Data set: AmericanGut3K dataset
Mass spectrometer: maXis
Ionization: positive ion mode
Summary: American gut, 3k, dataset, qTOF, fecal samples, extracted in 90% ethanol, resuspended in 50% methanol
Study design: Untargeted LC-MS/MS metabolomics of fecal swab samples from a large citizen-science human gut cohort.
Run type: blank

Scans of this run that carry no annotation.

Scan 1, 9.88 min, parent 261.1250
90.9767	743
148.0887	999
151.0717	538
161.0168	615
192.9547	487
202.0173	640
219.0796	487

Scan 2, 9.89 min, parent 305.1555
90.9793	59
91.0558	147
92.0543	38
95.0480	69
104.0076	44
151.0768	40
155.9580	54
163.0855	46
212.2380	182
219.1745	48
227.1201	48
244.1256	52
245.1659	44
258.0131	46
290.7993	61
299.7815	44
303.1081	61
303.3075	42
305.1570	999

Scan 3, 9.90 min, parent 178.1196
91.0548	64
96.0793	55
119.0476	164
123.0931	67
138.1131	58
162.0663	75
178.1224	999

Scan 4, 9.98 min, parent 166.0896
83.0594	129
98.0581	94
123.0762	70
123.0929	86
124.0872	999
125.0894	229
138.0911	70
148.0872	299
149.0706	83
149.0908	67

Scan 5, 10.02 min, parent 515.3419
140.0695	309
168.0382	392
178.0612	214
249.2299	238
284.2885	416
294.2942	202
316.2986	321
319.3124	357
320.9496	190
327.2050	297
329.2505	297
403.1859	214
452.2313	214
479.0103	345
489.0000	238
512.3792	214
512.5200	725
513.3292	547
513.5181	999

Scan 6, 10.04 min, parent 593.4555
90.9755	75
132.0649	72
148.0135	57
157.1172	59
212.2346	57
283.2310	59
284.2966	61
310.3068	156
311.2582	75
311.2975	111
311.3323	95
328.3148	50
349.3665	97
467.2802	59
526.3064	48
533.3100	48
547.5728	48
565.5817	82
585.9699	79
590.1564	52
590.5032	50
590.5817	63
590.9106	63
590.9722	50
591.4005	84
591.4942	54
591.5807	95
593.4493	999

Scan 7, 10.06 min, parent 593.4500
90.9731	55
109.1020	63
117.0904	47
127.1091	50
137.1260	37
175.1365	47
203.1263	50
253.2818	40
264.1758	43
279.2883	42
293.2113	47
310.3134	113
328.3234	146
338.3428	50
355.1809	37
359.1856	53
384.3824	38
394.4036	70
412.4095	70
432.3092	42
454.1722	42
491.2526	43
509.3011	53
560.4228	42
590.9678	40
591.3839	90
591.5191	55
593.4506	999

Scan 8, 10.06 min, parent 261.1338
90.9768	178
111.0813	52
123.0036	120
200.1120	61
202.0986	40
214.0897	54
261.1322	999

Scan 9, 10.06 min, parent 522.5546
80.9458	70
90.9760	70
95.0841	99
97.1012	91
127.0745	70
133.0889	61
184.8873	91
190.8997	93
229.0220	114
268.2595	70
270.2759	105
271.2829	91
282.2712	82
283.1749	61
328.0415	93
331.9556	67
341.8981	111
353.2253	102
405.2284	61
455.0391	61
479.3196	105
479.3425	134
507.4094	88
519.3470	111
519.3818	70
520.5500	108
520.5896	178
522.5602	999

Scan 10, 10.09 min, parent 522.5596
90.9765	76
198.0651	76
270.2837	240
271.2705	100
282.2921	76
284.2972	72
286.9832	88
294.9410	80
299.1223	108
324.8978	100
327.0785	92
339.0133	92
394.1020	76
398.4917	76
399.8046	152
425.0432	72
440.1646	104
461.2875	76
462.0105	76
474.9728	104
479.3054	176
489.4403	80
519.5186	80
519.5538	168
520.4447	64
520.5319	64
522.5591	999

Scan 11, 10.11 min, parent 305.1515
82.9428	266
123.0392	304
137.1419	390
152.0109	190
155.9581	304
158.9622	152
165.0916	238
168.0349	190
190.0195	399
212.2387	637
258.0009	190
264.1111	247
288.0593	257
289.1806	228
303.1035	352
303.1422	999

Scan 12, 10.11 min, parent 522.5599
80.9479	45
152.0038	50
163.0012	70
244.1429	67
252.8720	55
268.2960	47
270.2752	47
282.2734	57
284.2965	62
286.9910	45
353.2347	50
354.2079	75
358.9673	62
404.2803	52
452.3232	52
454.9749	47
479.3161	92
480.2822	60
487.0766	55
488.3504	65
489.4300	50
493.1866	47
505.5326	47
519.4873	72
520.3109	52
520.5245	45
520.5704	80
522.5645	999

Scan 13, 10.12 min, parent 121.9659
80.0506	56
80.9387	53
105.0716	47
121.9648	999

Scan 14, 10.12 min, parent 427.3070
90.9755	180
128.0439	86
158.9654	78
173.9793	52
179.0697	68
188.0816	73
190.0567	68
190.8943	47
231.0842	57
289.1828	49
298.9753	49
307.2111	75
311.1237	62
351.1059	55
358.1930	49
424.4457	70
425.0370	55
425.1635	44
425.2869	81
427.3072	999

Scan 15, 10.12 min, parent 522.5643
81.0668	366
147.0146	333
200.2026	433
218.8921	266
226.9487	583
270.2759	400
270.3131	300
283.1733	416
284.2862	350
296.3312	316
321.1151	333
325.9883	400
345.1978	550
380.9596	600
388.8098	350
462.2837	516
465.2323	266
465.2938	283
479.3213	699
480.3206	816
487.4905	416
489.4377	300
509.0836	266
519.3253	400
519.5525	383
520.4824	749
520.5436	999
521.0059	333

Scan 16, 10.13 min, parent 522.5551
98.9864	392
107.9743	304
109.9702	405
117.0490	354
218.9166	620
268.2666	848
271.2848	835
282.2752	367
286.9930	493
291.2844	278
311.1626	291
318.8523	304
343.0155	278
355.0365	405
380.9750	493
386.9864	278
456.9961	329
471.5484	278
473.4489	278
478.8358	329
479.3203	556
480.3388	291
503.3107	291
519.4735	443
519.5562	569
520.3380	405
520.5363	519
520.5764	999

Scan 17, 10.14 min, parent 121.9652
103.9565	71
121.9662	999

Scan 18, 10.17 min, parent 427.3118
104.0071	69
151.0145	107
158.9646	114
184.8884	73
195.1003	73
222.1607	73
226.9464	107
239.0028	104
258.8814	66
311.0420	59
312.9862	100
359.0128	76
369.2016	86
372.1904	118
425.1685	73
427.3056	999

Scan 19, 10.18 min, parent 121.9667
121.9656	999
122.0719	43
122.0969	256

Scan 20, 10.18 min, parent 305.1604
91.0529	295
113.0567	377
114.0642	262
147.0015	393
168.0374	704
169.0358	327
170.0306	508
174.0300	541
187.0985	360
187.1485	327
190.0123	344
195.9831	524
211.9654	278
214.0698	508
219.0464	360
303.1345	999
303.2678	295
303.3196	426

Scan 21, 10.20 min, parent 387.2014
80.9462	53
82.9441	77
133.0857	56
148.9807	59
173.1458	127
197.0195	74
220.9593	62
252.8697	62
283.1412	98
301.1117	59
301.1418	92
312.3218	83
316.9771	80
321.1249	62
332.3413	83
346.1774	62
371.2247	157
372.2209	47
380.2071	50
383.0862	56
384.3644	47
385.2209	59
385.2532	187
385.2986	246
387.1986	999

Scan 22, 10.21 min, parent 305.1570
91.0540	49
155.9630	45
168.0407	32
170.0303	42
170.9505	79
179.0315	81
191.0203	36
198.9915	47
212.2361	125
213.2404	55
215.0087	53
234.9475	42
258.0103	42
289.1266	36
303.1346	59
303.2967	74
305.1554	999

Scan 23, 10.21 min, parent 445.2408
95.0062	68
150.9309	49
190.9963	75
206.9408	61
255.1357	63
310.9889	68
317.2153	56
341.2027	59
399.2274	63
399.4900	47
400.2346	77
426.0178	54
442.2700	80
442.3703	40
443.2977	314
443.3296	267
445.2403	999

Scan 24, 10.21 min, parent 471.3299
91.0522	64
145.0827	64
217.0870	57
247.2181	74
255.0031	47
261.0675	67
333.1750	67
335.1400	64
336.9812	62
353.1209	50
465.3697	47
467.7470	77
468.4146	82
468.4641	50
468.5444	64
469.3421	99
469.4220	50
469.5275	40
471.3325	999

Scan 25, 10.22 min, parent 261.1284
90.9768	51
122.0809	68
146.0665	39
164.1048	82
202.1306	78
203.9925	39
207.1192	61
217.1564	78
245.0025	65
259.1140	46
261.1305	999

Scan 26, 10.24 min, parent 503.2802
80.9485	82
129.9872	76
177.0743	58
211.0426	45
247.1600	69
254.2458	58
257.0793	71
285.7903	58
304.1568	58
305.2835	65
337.0017	48
339.1517	54
341.1806	48
350.0961	56
358.3499	43
413.2852	43
437.1865	50
437.2336	43
457.2764	108
480.9710	61
486.4377	76
500.0050	48
500.3633	45
500.4312	74
500.7607	43
501.3448	270
501.4966	45
503.2827	999

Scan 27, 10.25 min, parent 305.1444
91.0520	230
155.9519	250
190.0198	390
191.9834	210
212.2399	999
237.0052	210
285.3314	360
303.3094	240

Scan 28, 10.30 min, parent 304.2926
91.0526	403
151.0152	417
168.0203	298
168.0388	895
170.0283	298
190.0219	552
212.2350	999
213.2441	298
222.9747	239
234.9870	253
236.0347	328
244.9922	432
259.0089	253
302.3073	358

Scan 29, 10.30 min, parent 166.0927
85.0454	43
123.0933	43
124.0868	999
125.0874	131

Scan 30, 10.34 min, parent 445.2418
90.9764	41
109.0008	50
185.8879	54
189.0928	50
205.0869	59
253.8782	63
284.1544	38
291.0999	56
299.1499	41
306.0527	54
341.2077	79
360.0240	52
379.0256	45
386.1105	38
399.2285	199
442.3253	56
442.3899	63
442.7316	72
443.2935	167
443.3463	294
445.2472	999

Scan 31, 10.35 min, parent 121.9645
95.0832	24
107.0575	16
121.9653	999

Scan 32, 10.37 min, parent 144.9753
121.9656	999
123.9628	22
131.9611	230

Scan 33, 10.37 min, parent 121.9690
80.9377	63
121.9653	999

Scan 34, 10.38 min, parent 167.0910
123.0743	88
124.0872	999
125.0757	134
148.0889	97
151.0068	67
167.0922	193

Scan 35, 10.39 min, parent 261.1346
90.9741	772
126.0263	999
173.1074	477
188.0723	500
217.1448	500

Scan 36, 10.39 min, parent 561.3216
125.0717	52
158.9607	56
203.1102	56
242.1233	94
246.9749	67
265.1603	108
269.1767	40
282.2818	49
294.9462	47
322.2549	56
373.2369	56
400.2417	56
419.1359	47
424.0210	56
425.0442	47
427.2784	43
457.2727	47
490.5083	65
503.3002	49
515.3065	123
519.3875	43
540.5386	45
542.4443	52
557.2917	56
559.1768	61
559.3793	799
559.5161	460
561.3215	999

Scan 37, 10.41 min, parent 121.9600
80.9397	999
105.0671	766

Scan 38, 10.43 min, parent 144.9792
121.9653	999
131.9609	207
144.9815	333

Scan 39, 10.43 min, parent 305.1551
88.0691	43
113.0583	27
168.0363	39
170.0296	74
190.0247	72
213.2399	37
236.9832	29
257.1422	31
303.1066	27
303.1455	103
305.1548	999

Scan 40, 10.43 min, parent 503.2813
104.0125	112
107.0870	68
109.0757	68
144.1060	55
231.0040	90
235.0005	112
262.2427	74
291.2804	47
341.1678	68
356.9297	52
362.9231	47
372.8133	88
399.2398	52
437.2408	71
442.9756	44
443.2016	60
445.2282	49
447.3016	55
457.2814	104
458.2638	55
468.4629	55
500.3659	49
501.1828	52
501.2731	71
501.3465	167
501.5327	170
503.2826	999

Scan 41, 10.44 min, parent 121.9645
121.0780	109
121.9657	999
122.0695	91
122.0933	61

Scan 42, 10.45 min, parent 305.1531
87.9726	33
91.0520	106
92.0544	52
123.1173	54
138.9075	37
151.0133	68
152.0145	45
155.9633	35
168.0376	169
170.0290	110
190.0191	84
223.8612	33
236.9968	40
258.0241	61
303.1403	52
303.1936	33
305.1560	999

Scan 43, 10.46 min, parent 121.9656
81.0668	25
103.9560	29
105.0496	31
121.9659	999

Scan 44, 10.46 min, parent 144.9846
121.9654	999
123.9651	30
131.9613	245
144.9818	226

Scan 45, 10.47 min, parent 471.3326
106.0746	63
132.9808	78
147.1230	52
230.1924	60
269.0678	72
272.1583	86
282.9749	52
290.2868	46
322.9950	46
361.1818	60
402.8102	66
403.0122	112
407.2065	58
409.3750	49
434.4332	69
444.3000	55
452.3531	69
453.4581	118
468.2297	49
468.2588	63
468.3252	101
469.3678	127
469.4281	193
471.3270	999

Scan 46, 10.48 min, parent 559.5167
87.0420	130
138.0981	87
162.9977	78
233.0295	82
271.0872	82
271.2076	113
361.1984	152
377.1746	113
387.8781	91
410.9707	82
422.8873	100
423.9056	74
427.2729	104
458.2722	161
489.1296	96
490.9472	113
492.9997	78
494.9682	100
515.3192	243
530.1003	74
535.2145	74
542.9968	109
544.9896	74
557.3490	208
557.4093	104
557.5517	221
557.5837	187
559.5225	999

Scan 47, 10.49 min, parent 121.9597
105.9545	999
108.9437	500

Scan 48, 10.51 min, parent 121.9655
106.0619	40
107.0582	37
121.9650	999
